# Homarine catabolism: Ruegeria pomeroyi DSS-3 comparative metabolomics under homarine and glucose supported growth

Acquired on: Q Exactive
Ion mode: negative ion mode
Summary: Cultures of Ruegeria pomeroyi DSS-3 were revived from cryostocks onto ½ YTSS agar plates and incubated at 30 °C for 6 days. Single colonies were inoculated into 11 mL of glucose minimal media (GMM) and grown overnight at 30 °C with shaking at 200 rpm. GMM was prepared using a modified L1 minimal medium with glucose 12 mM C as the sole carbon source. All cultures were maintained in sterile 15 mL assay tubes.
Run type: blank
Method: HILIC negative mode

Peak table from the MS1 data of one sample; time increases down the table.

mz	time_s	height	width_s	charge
67.0289	382	7.6e4	18	-
190.0727	382	6.5e4	6	-
84.0190	382	6.3e4	14	-
122.9663	382	5.6e4	31	-
85.0394	382	5.3e4	16	-
187.0617	382	5.3e4	29	-
184.0619	382	5.1e4	16	-
206.1625	382	4.6e4	60	-
139.0502	382	4.4e4	6	-
210.0781	382	3.6e4	14	-
98.0347	384	4.8e4	9	-
114.9338	384	3.2e4	46	-
115.0137	384	3.2e4	9	-
200.0936	385	5.8e4	13	-
225.0889	385	3.8e4	10	-
208.9341	385	3.2e4	21	-
128.0090	386	4.5e4	84	-
185.0823	387	5.3e4	9	-
94.0034	387	4.2e4	14	-
133.0589	387	4.1e4	6	-
104.0241	387	3.4e4	14	-
336.8985	388	4.2e4	40	-
173.0459	388	4.0e4	12	-
226.8508	389	4.5e4	24	-
157.0112	389	3.5e4	14	-
188.9387	390	4.8e4	22	-
84.0271	390	3.7e4	18	-
162.9591	390	3.4e4	21	-
114.0184	391	8.7e4	18	-
150.0298	391	3.7e4	8	-
61.0164	392	6.3e4	8	-
171.1018	392	4.9e4	24	-
76.0109	392	4.5e4	65	-
116.0341	392	4.1e4	15	-
61.0259	392	4.1e4	56	-
129.0546	392	3.8e4	18	-
160.0619	393	4.6e4	12	-
133.0396	393	3.7e4	16	-
190.0728	393	3.5e4	11	-
61.0017	394	9.3e4	6	-
